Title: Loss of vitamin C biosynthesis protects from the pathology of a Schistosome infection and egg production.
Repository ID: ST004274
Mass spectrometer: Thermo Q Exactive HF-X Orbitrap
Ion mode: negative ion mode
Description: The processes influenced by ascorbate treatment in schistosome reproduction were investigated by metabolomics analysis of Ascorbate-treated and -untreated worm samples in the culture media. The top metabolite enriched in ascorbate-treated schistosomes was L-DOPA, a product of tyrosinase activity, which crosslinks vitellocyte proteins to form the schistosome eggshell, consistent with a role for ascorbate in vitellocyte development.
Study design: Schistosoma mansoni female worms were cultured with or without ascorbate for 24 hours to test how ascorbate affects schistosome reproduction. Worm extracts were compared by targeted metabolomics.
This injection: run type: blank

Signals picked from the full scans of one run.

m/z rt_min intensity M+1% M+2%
339.928 10.68 5.7e4 - -
155.066 10.68 5.7e4 - -
141.013 10.68 5.2e4 - -
172.958 10.70 1.4e6 - -
362.906 10.70 5.5e4 - -
96.970 10.72 6.9e5 - -
114.936 10.72 1.4e5 - -
124.004 10.72 6.7e4 - -
263.013 10.72 6.0e4 - -
123.020 10.72 4.9e4 - -
156.991 10.74 1.5e6 - -
165.023 10.74 2.3e5 - -
216.981 10.74 2.0e5 - -
248.973 10.74 1.0e5 - -
165.007 10.74 9.5e4 - -
116.934 10.74 7.2e4 - -
165.033 10.74 6.4e4 - -
174.829 10.74 5.8e4 - -
163.061 10.74 5.4e4 - -
255.225 10.76 1.1e5 - -
191.013 10.76 6.3e4 - -
165.031 10.76 5.9e4 - -
286.917 10.76 5.6e4 - -
456.857 10.76 5.2e4 - -
84.991 10.76 4.9e4 - -
165.002 10.76 4.8e4 - -
141.019 10.78 6.9e4 - -
155.071 10.78 6.2e4 - -
538.860 10.78 5.6e4 - -
165.015 10.80 3.2e5 - -
283.255 10.80 7.3e4 - -
236.919 10.82 7.1e4 - -
147.030 10.86 1.1e5 - -
225.425 10.87 8.3e4 - -
257.925 10.87 8.1e4 - -
283.353 10.87 6.3e4 - -
124.004 10.87 5.6e4 - -
172.106 10.87 5.1e4 - -
90.028 10.87 4.9e4 - -
418.902 10.89 6.0e4 - -
